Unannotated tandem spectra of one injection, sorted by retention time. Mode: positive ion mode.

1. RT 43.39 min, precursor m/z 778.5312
dominant, over 60% at m/z 183.9660.
major, 25 to 60% at m/z 606.4922.
minor, 5 to 25% at m/z 760.5040 / 575.4888.
trace, up to 5% at m/z 624.5353 / 588.4313 / 589.4476.

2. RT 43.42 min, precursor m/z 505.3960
dominant, over 60% at m/z 487.5232 / 489.0743.
major, 25 to 60% at m/z 488.2584 / 442.4780 / 445.8179 / 460.2963 / 157.0234 / 459.3983.
minor, 5 to 25% at m/z 477.4915 / 471.2964 / 366.3712 / 369.4288 / 185.0789 / 388.3514 / 213.2009 / 149.0144 / 430.1763 / 165.0955 / 472.5509 / 280.9732 / 418.9600 / 405.2432 / 283.0981 / 301.0780 / 378.2028 / 447.2284 / 193.0236 / 337.3569.

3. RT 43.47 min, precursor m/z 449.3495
dominant, over 60% at m/z 155.0095 / 313.2717.
major, 25 to 60% at m/z 136.9990 / 193.0250 / 211.0349.
minor, 5 to 25% at m/z 149.0226 / 150.0259 / 95.0852 / 137.0583 / 98.9836 / 324.2722 / 183.1687 / 255.0008 / 373.8746 / 239.2308 / 170.1373.
trace, up to 5% at m/z 359.2303 / 327.3037 / 410.0641 / 296.1137 / 170.9095 / 95.8973 / 171.9337.

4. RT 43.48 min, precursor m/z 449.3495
dominant, over 60% at m/z 313.2536.
major, 25 to 60% at m/z 141.0592 / 308.1902 / 309.1338 / 291.1355 / 142.0657 / 290.2330.
minor, 5 to 25% at m/z 85.0631 / 289.2132 / 99.1284 / 143.0711 / 431.3262 / 100.0662 / 307.2541 / 314.2133.
trace, up to 5% at m/z 136.9976 / 154.9694 / 83.0673 / 149.9975 / 239.3015 / 210.9322 / 433.1122 / 193.0954 / 393.1760 / 149.0552.

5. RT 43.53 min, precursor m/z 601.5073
dominant, over 60% at m/z 314.2550 / 315.3286 / 313.3290.
minor, 5 to 25% at m/z 583.5058 / 503.4195 / 584.3248 / 544.2845 / 271.0856 / 277.1749 / 504.4337 / 319.2838 / 176.1749 / 157.1370 / 478.0095 / 545.6180 / 270.2249 / 369.2615 / 171.0901 / 221.2621 / 211.1047 / 163.0163 / 501.4424 / 265.2567 / 438.5194 / 429.1991 / 149.1550.
trace, up to 5% at m/z 365.3040 / 333.3787.

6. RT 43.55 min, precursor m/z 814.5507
dominant, over 60% at m/z 673.6249 / 629.5894.
major, 25 to 60% at m/z 796.5896 / 797.5403 / 643.4680 / 600.5590.
minor, 5 to 25% at m/z 642.6141 / 184.1317 / 625.6205 / 628.6162 / 627.5530 / 671.6721 / 329.2695 / 626.5702 / 198.9979 / 661.5497 / 599.5197 / 655.5978 / 674.2659 / 779.7373 / 672.6498 / 597.7252 / 624.5889 / 778.4399 / 630.8158 / 644.3441 / 554.5258 / 734.5640.

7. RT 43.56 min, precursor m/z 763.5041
dominant, over 60% at m/z 591.5139 / 184.0722.
minor, 5 to 25% at m/z 578.5118 / 185.0759 / 574.4827 / 575.4816 / 590.5128.
trace, up to 5% at m/z 576.5013 / 335.2495 / 270.8155 / 362.3631 / 278.2466 / 358.0572 / 310.2764 / 279.2467 / 102.9235 / 733.9784 / 595.4240 / 187.1197.

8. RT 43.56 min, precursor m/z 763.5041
dominant, over 60% at m/z 591.5350.
major, 25 to 60% at m/z 578.5753.
minor, 5 to 25% at m/z 184.0318 / 576.6263 / 745.6698 / 577.5720 / 622.6821 / 590.5840 / 609.6641 / 574.6433.
trace, up to 5% at m/z 575.5424 / 573.3739 / 507.2751 / 746.6613 / 592.5156 / 745.0100 / 500.3517 / 610.5895.

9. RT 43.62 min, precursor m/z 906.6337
dominant, over 60% at m/z 888.6328.
major, 25 to 60% at m/z 575.5033.
minor, 5 to 25% at m/z 601.4926 / 331.0267.
trace, up to 5% at m/z 576.4384 / 429.1852 / 647.5354 / 340.9776 / 355.0657.

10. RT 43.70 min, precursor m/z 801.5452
dominant, over 60% at m/z 219.1287.
major, 25 to 60% at m/z 784.4921.
minor, 5 to 25% at m/z 783.7471 / 183.9968 / 728.4823 / 203.0063.
trace, up to 5% at m/z 629.5330 / 560.1848 / 616.3684 / 782.6478.

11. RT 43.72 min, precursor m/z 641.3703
dominant, over 60% at m/z 195.0128 / 623.4545.
minor, 5 to 25% at m/z 624.5216 / 469.4183 / 565.5804 / 495.1939 / 329.3758 / 367.3765 / 581.4534 / 511.2327 / 312.9982 / 361.3328 / 578.4320 / 227.1535 / 346.2784 / 453.3870 / 394.3439 / 560.4485 / 605.4853 / 355.2582 / 295.3528 / 197.1476 / 408.0558 / 595.3123 / 523.2805.
trace, up to 5% at m/z 429.3608 / 534.3704 / 157.1972.

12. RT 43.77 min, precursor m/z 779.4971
dominant, over 60% at m/z 183.9985 / 608.4948.
major, 25 to 60% at m/z 762.6156.
minor, 5 to 25% at m/z 621.5148 / 185.0115 / 388.3766 / 650.4272 / 590.5900 / 387.3857 / 607.6219 / 577.4993 / 593.4769 / 639.4841 / 666.4941 / 622.4415 / 186.1236 / 734.5710.
trace, up to 5% at m/z 313.3557 / 576.5530 / 609.4042 / 626.6464 / 563.6017 / 763.6974 / 623.5604 / 537.3465 / 314.2228 / 606.4135 / 648.4802.

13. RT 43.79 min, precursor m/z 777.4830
dominant, over 60% at m/z 184.0021 / 759.5336 / 605.4377.
minor, 5 to 25% at m/z 185.0461 / 760.3826 / 606.5098 / 636.5176 / 604.4821 / 623.6451 / 717.9598 / 576.6981 / 592.6221 / 587.4954.
trace, up to 5% at m/z 522.5537 / 521.3137 / 385.3453 / 637.7023 / 571.3802 / 465.3781 / 525.4687 / 701.4667 / 594.5723 / 504.2307 / 339.2686 / 741.5415 / 563.5210 / 647.9821 / 716.5144.

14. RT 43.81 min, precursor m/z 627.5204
dominant, over 60% at m/z 314.2187 / 313.3432 / 370.2555 / 371.2592.
major, 25 to 60% at m/z 341.3461 / 340.2699 / 369.3642 / 315.3275 / 239.1656 / 214.0917 / 201.1716 / 171.0819 / 339.3218 / 240.1816 / 200.0659 / 173.0488 / 145.1022 / 199.1062 / 143.1199 / 157.0969 / 159.0606 / 131.0187 / 185.1504 / 213.1451 / 129.0098.
minor, 5 to 25% at m/z 160.1335 / 158.0344 / 202.1519.

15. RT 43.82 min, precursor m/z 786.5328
dominant, over 60% at m/z 601.5219.
major, 25 to 60% at m/z 183.9953.
minor, 5 to 25% at m/z 614.5214 / 613.5181.
trace, up to 5% at m/z 600.8744 / 602.2568 / 455.1565 / 730.4968 / 319.1949 / 768.6375 / 632.5463 / 729.4327 / 631.5057 / 456.2652.

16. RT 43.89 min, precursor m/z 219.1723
dominant, over 60% at m/z 201.2278 / 203.1555 / 191.1911 / 163.1716 / 145.1387.
major, 25 to 60% at m/z 135.1058 / 89.0864.
minor, 5 to 25% at m/z 137.0765 / 107.1225 / 131.1722 / 70.9367 / 143.0915.
trace, up to 5% at m/z 70.0940.

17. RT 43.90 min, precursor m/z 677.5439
dominant, over 60% at m/z 184.0723.
major, 25 to 60% at m/z 185.0759.
minor, 5 to 25% at m/z 186.0767.
trace, up to 5% at m/z 124.9993.

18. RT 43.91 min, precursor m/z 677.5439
dominant, over 60% at m/z 184.0327.
major, 25 to 60% at m/z 185.0177.
minor, 5 to 25% at m/z 659.5627 / 186.0078.

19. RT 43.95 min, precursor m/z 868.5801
dominant, over 60% at m/z 184.0430.
minor, 5 to 25% at m/z 575.4851 / 624.4863 / 808.4827 / 850.5894 / 387.2809 / 339.3508.
trace, up to 5% at m/z 623.6299 / 584.5033 / 683.6266.

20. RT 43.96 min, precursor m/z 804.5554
dominant, over 60% at m/z 220.1058 / 786.7411 / 219.1279 / 575.4832 / 787.5127 / 183.9549.
major, 25 to 60% at m/z 221.0589 / 632.4838.
minor, 5 to 25% at m/z 184.9843 / 731.4529 / 222.0461 / 730.4755 / 785.5449 / 562.4287 / 524.1416 / 203.1474 / 185.9889 / 204.1385 / 619.5135.
trace, up to 5% at m/z 523.2482 / 618.4556 / 561.0925 / 576.2959 / 205.1058 / 386.3535 / 563.2673 / 675.3761 / 631.5280.

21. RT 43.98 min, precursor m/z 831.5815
dominant, over 60% at m/z 219.0556 / 659.4779 / 220.1225 / 813.5393.
major, 25 to 60% at m/z 771.4995.
minor, 5 to 25% at m/z 184.0313 / 202.9973 / 641.4893 / 677.4396 / 221.1847 / 646.5870 / 204.1216 / 729.3914 / 660.4795 / 266.9331 / 575.5313 / 744.3696 / 713.5541 / 733.6549 / 262.1555.
trace, up to 5% at m/z 769.5365 / 429.1931 / 559.1813 / 563.5527 / 366.3178 / 569.5460 / 553.2176 / 645.3329.

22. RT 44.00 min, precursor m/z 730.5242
dominant, over 60% at m/z 184.0195.
major, 25 to 60% at m/z 185.0229.
minor, 5 to 25% at m/z 712.5394 / 338.2384 / 337.2690 / 186.0383.
trace, up to 5% at m/z 513.4971.

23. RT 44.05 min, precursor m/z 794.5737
dominant, over 60% at m/z 577.5063.
major, 25 to 60% at m/z 576.5030.
minor, 5 to 25% at m/z 184.0720 / 575.4996 / 622.4979.
trace, up to 5% at m/z 313.2717 / 337.2715 / 338.2747 / 95.0850 / 314.2748.

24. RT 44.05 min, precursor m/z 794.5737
dominant, over 60% at m/z 577.5027.
major, 25 to 60% at m/z 576.5433.
minor, 5 to 25% at m/z 575.5453 / 622.4957.
trace, up to 5% at m/z 776.4125 / 578.1818.

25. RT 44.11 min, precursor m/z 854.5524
dominant, over 60% at m/z 184.0394.
major, 25 to 60% at m/z 836.5923.
minor, 5 to 25% at m/z 185.0258 / 185.9921.
trace, up to 5% at m/z 682.5247 / 589.5176 / 569.4502.

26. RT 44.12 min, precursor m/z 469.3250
dominant, over 60% at m/z 469.3198.
minor, 5 to 25% at m/z 329.2073.
trace, up to 5% at m/z 451.3844 / 330.2620 / 452.3661 / 411.2436 / 433.2857.

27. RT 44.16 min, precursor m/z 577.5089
dominant, over 60% at m/z 320.2821 / 264.2260.
major, 25 to 60% at m/z 263.2289 / 321.2539 / 265.1913 / 319.2841 / 503.4753 / 239.2289 / 240.2099.
minor, 5 to 25% at m/z 163.1910 / 241.2098 / 135.1229 / 246.1916 / 245.2707 / 137.1279 / 147.0809 / 123.0525 / 521.4781 / 161.0892 / 175.1619 / 164.1101 / 191.2048 / 222.2071 / 247.2741 / 178.2203 / 150.1596 / 176.2230 / 190.1278.

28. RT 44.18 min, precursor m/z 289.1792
dominant, over 60% at m/z 271.2905.
major, 25 to 60% at m/z 272.3011 / 230.1193.
minor, 5 to 25% at m/z 166.1739 / 261.1655 / 247.1276 / 227.0008 / 117.0973 / 191.1674 / 151.1241 / 131.0768 / 95.1297 / 229.1258 / 107.0917 / 272.9706 / 177.1720 / 207.0970 / 215.2182 / 244.2494 / 149.1091 / 150.1044 / 225.0132 / 231.1363 / 194.9753 / 179.1465 / 197.0680 / 165.0280 / 204.1384.

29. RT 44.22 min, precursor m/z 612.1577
dominant, over 60% at m/z 355.0673 / 299.0596.
major, 25 to 60% at m/z 223.0625 / 281.0493 / 285.0077 / 225.0412.
minor, 5 to 25% at m/z 357.0659 / 149.0438 / 297.0815 / 287.0084 / 301.0570 / 221.0832.
trace, up to 5% at m/z 541.8234 / 426.3157 / 356.0703 / 168.1250 / 436.2483 / 93.9406 / 133.8397 / 557.6973.

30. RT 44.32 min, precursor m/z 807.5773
dominant, over 60% at m/z 789.6599 / 576.5019.
major, 25 to 60% at m/z 183.9960 / 666.5175 / 662.5133 / 733.4766.
minor, 5 to 25% at m/z 622.5541 / 761.5272 / 749.4292 / 661.4227 / 691.5795 / 635.5254 / 710.5181 / 569.2396 / 577.5009 / 788.8929 / 495.2149 / 575.5933 / 759.5645 / 545.2007 / 471.2062 / 690.5958 / 709.6072 / 601.5504 / 734.5854 / 527.3235 / 790.5941 / 185.1202.

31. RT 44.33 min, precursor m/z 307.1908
dominant, over 60% at m/z 250.1797 / 148.9524 / 235.1360.
minor, 5 to 25% at m/z 166.9632 / 289.1000 / 178.1065 / 141.0608 / 138.0490 / 85.1103 / 210.1967 / 290.1958 / 99.1169 / 71.0867.
trace, up to 5% at m/z 155.0956 / 153.1413 / 247.1207.

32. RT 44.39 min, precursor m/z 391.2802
dominant, over 60% at m/z 279.0607 / 148.9858.
major, 25 to 60% at m/z 113.0789.
minor, 5 to 25% at m/z 261.0897 / 167.0407 / 71.0794 / 373.3618.
trace, up to 5% at m/z 374.2470 / 273.2205 / 195.1866.

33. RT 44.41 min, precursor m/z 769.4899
dominant, over 60% at m/z 597.4861.
major, 25 to 60% at m/z 194.9457 / 575.5189.
minor, 5 to 25% at m/z 628.4886 / 615.4762.
trace, up to 5% at m/z 751.5240 / 598.1876 / 513.3086 / 695.4955 / 713.5121 / 507.2248.

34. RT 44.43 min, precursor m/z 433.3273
dominant, over 60% at m/z 289.0999 / 275.0756.
major, 25 to 60% at m/z 141.0714 / 127.0942 / 148.9615 / 322.8792.
minor, 5 to 25% at m/z 320.8959 / 293.1034 / 85.1116 / 99.0777 / 307.1721 / 415.3118 / 416.2125 / 273.9971 / 210.9657.
trace, up to 5% at m/z 239.1570 / 287.9484 / 318.8917 / 321.9268 / 323.8682 / 208.9612 / 345.0464 / 269.1765 / 417.2930.

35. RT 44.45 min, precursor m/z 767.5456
dominant, over 60% at m/z 749.4196 / 383.2330 / 184.0717 / 382.1443 / 550.5171.
major, 25 to 60% at m/z 626.4132 / 750.4976 / 595.5319.
minor, 5 to 25% at m/z 185.0170 / 549.4841 / 403.2658 / 392.3143 / 706.5941 / 385.3397 / 404.3934 / 707.5331 / 389.3382 / 406.2822 / 722.4781 / 708.4584 / 497.3562 / 437.1845 / 669.5463 / 386.2370 / 402.1561 / 575.5588 / 455.2146 / 597.4071.

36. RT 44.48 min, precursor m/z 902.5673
dominant, over 60% at m/z 575.5778 / 884.5319.
major, 25 to 60% at m/z 885.5839 / 717.6460 / 455.4546 / 866.5767 / 730.7386 / 842.6910.
minor, 5 to 25% at m/z 469.3256 / 843.6429 / 603.5395 / 642.7003 / 844.7786 / 470.3667 / 456.3817 / 627.8477 / 601.5809 / 460.3634 / 858.1510 / 783.5920 / 625.5961 / 411.1984 / 559.5255 / 666.5271 / 510.4484 / 841.4248 / 731.4579 / 790.5681.

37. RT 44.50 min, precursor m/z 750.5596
dominant, over 60% at m/z 496.3257.
minor, 5 to 25% at m/z 184.0170 / 478.3556 / 497.0034.
trace, up to 5% at m/z 691.5331 / 732.5426.

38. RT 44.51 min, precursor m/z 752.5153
dominant, over 60% at m/z 184.0361.
minor, 5 to 25% at m/z 498.3514 / 497.3654 / 496.4420.
trace, up to 5% at m/z 734.5486 / 184.9511 / 479.3896.

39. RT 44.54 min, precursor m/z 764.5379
dominant, over 60% at m/z 746.5887.
major, 25 to 60% at m/z 401.3443.
minor, 5 to 25% at m/z 184.1252 / 623.6498 / 623.0464 / 364.2892 / 747.6462 / 575.5740 / 383.3268 / 524.2125 / 592.4493 / 728.6923 / 579.5527 / 463.2922.
trace, up to 5% at m/z 722.6871 / 690.5197 / 374.3800 / 706.7273 / 732.8292 / 672.8125 / 309.1802 / 407.4110 / 721.5049 / 605.7149 / 293.1295 / 526.3653 / 388.2137 / 701.6407.

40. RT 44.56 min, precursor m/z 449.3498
dominant, over 60% at m/z 291.1188 / 290.1299 / 141.0714 / 142.0469.
major, 25 to 60% at m/z 289.1196 / 309.1635 / 85.0691 / 308.1484.
minor, 5 to 25% at m/z 99.0955 / 143.1489 / 313.2072 / 86.1005 / 100.0744 / 307.1925.
trace, up to 5% at m/z 431.4945 / 148.9544 / 150.1030 / 101.1222.

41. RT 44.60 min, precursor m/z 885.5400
dominant, over 60% at m/z 625.5264.
minor, 5 to 25% at m/z 341.3163 / 700.6329 / 626.4943.
trace, up to 5% at m/z 867.6740 / 624.6804 / 285.1807 / 267.1846 / 283.0274.

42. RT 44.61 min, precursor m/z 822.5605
dominant, over 60% at m/z 804.5770.
major, 25 to 60% at m/z 637.5244.
minor, 5 to 25% at m/z 496.3128 / 575.4845 / 183.9565.
trace, up to 5% at m/z 650.4600 / 623.4886 / 805.4613.

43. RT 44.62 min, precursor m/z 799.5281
dominant, over 60% at m/z 627.5284.
major, 25 to 60% at m/z 781.5709.
minor, 5 to 25% at m/z 626.6063 / 184.0042 / 600.5590 / 625.5214 / 741.5291 / 628.4160 / 370.3094.
trace, up to 5% at m/z 614.6080 / 371.2238 / 369.2477 / 314.1982 / 658.5026 / 782.6707 / 599.5721 / 313.3156 / 617.5582 / 315.3282.

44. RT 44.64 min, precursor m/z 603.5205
dominant, over 60% at m/z 320.2651 / 346.3922 / 266.2877.
major, 25 to 60% at m/z 265.2063 / 585.3871 / 529.5859 / 347.3513 / 321.3653 / 264.2181 / 263.2721 / 163.1074 / 319.2555 / 267.2674.
minor, 5 to 25% at m/z 240.2839 / 290.0514 / 245.2398 / 345.3186 / 189.1529 / 291.3234 / 164.1335 / 313.3308 / 131.0414 / 247.2139 / 135.1535 / 136.1239 / 547.6107 / 191.1884 / 137.1275.

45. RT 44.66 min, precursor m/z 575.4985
dominant, over 60% at m/z 575.5070 / 319.2098 / 263.2017.
major, 25 to 60% at m/z 239.1996.
minor, 5 to 25% at m/z 501.5477 / 245.2664 / 163.1828 / 149.0858 / 135.1365 / 519.5550 / 177.1712 / 313.3349 / 175.1107 / 161.1454 / 301.2245 / 137.1276 / 133.0182 / 123.1586 / 191.2354 / 121.1369 / 249.1676 / 221.1347.
trace, up to 5% at m/z 151.1574 / 213.1951 / 201.0748 / 147.1609 / 199.2186 / 152.9876.

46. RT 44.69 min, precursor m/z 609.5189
dominant, over 60% at m/z 355.0063.
minor, 5 to 25% at m/z 355.9792 / 592.4863 / 281.1358 / 184.0342 / 593.4308 / 282.2711 / 221.0788.
trace, up to 5% at m/z 371.1736 / 185.0422 / 578.2165 / 225.1361 / 226.1849 / 264.2963 / 294.1429 / 577.1017 / 183.1208 / 337.3126 / 266.9382 / 594.2024 / 368.1678.

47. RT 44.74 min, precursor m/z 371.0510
dominant, over 60% at m/z 328.9723.
major, 25 to 60% at m/z 353.0469 / 194.9524 / 259.1270.
minor, 5 to 25% at m/z 355.1665 / 294.9864 / 147.0993 / 311.2106 / 129.0502 / 241.1906 / 328.3183.
trace, up to 5% at m/z 354.1675 / 269.0362 / 237.1793 / 286.9808 / 329.8837 / 325.1569 / 203.0728 / 313.2047.

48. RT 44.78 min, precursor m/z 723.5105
dominant, over 60% at m/z 183.9896 / 705.5422.
major, 25 to 60% at m/z 396.3337.
minor, 5 to 25% at m/z 582.5236 / 364.2522 / 365.2970 / 184.9666 / 551.4487 / 665.4613 / 538.5747 / 359.1506 / 706.3833 / 337.2196 / 625.5366 / 284.1448 / 647.5249 / 663.4628 / 664.4869.
trace, up to 5% at m/z 680.6332 / 360.2244 / 467.2183 / 186.0447 / 235.1956 / 687.6945 / 599.5492 / 480.2024 / 592.3773 / 629.4878.

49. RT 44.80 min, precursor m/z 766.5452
dominant, over 60% at m/z 382.1617 / 184.0008 / 403.2648 / 364.2517 / 748.5193.
major, 25 to 60% at m/z 549.4968 / 625.5829.
minor, 5 to 25% at m/z 437.2985 / 749.4995 / 385.3652 / 708.5608 / 723.5012 / 707.4292 / 377.2967 / 512.3364.
trace, up to 5% at m/z 402.3438 / 528.3212 / 365.1689 / 624.4600 / 185.0700 / 383.0912 / 406.2619 / 721.5350 / 266.2639 / 550.5448 / 374.1974 / 623.4911 / 703.7417.

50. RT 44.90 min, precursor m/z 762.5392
dominant, over 60% at m/z 183.9999.
major, 25 to 60% at m/z 577.5457.
minor, 5 to 25% at m/z 744.6649 / 621.5737 / 576.5703 / 575.5149.
trace, up to 5% at m/z 590.5624.

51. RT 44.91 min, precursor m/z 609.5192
dominant, over 60% at m/z 591.4640 / 355.0037.
major, 25 to 60% at m/z 184.0424 / 281.1655.
minor, 5 to 25% at m/z 225.2297 / 369.2634 / 592.4701 / 185.0090 / 263.3040 / 169.1850 / 293.3041 / 141.0264.
trace, up to 5% at m/z 266.9599 / 371.1092 / 577.1302 / 155.1366 / 367.2678 / 213.1305 / 221.1575 / 253.2068 / 311.2358 / 529.5742 / 195.0984 / 159.0865 / 183.0964 / 201.1813 / 238.9712 / 299.2583.

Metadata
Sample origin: Mus musculus
Method: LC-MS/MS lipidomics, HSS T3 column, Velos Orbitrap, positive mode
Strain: C57BL/6J
Material: lung
Data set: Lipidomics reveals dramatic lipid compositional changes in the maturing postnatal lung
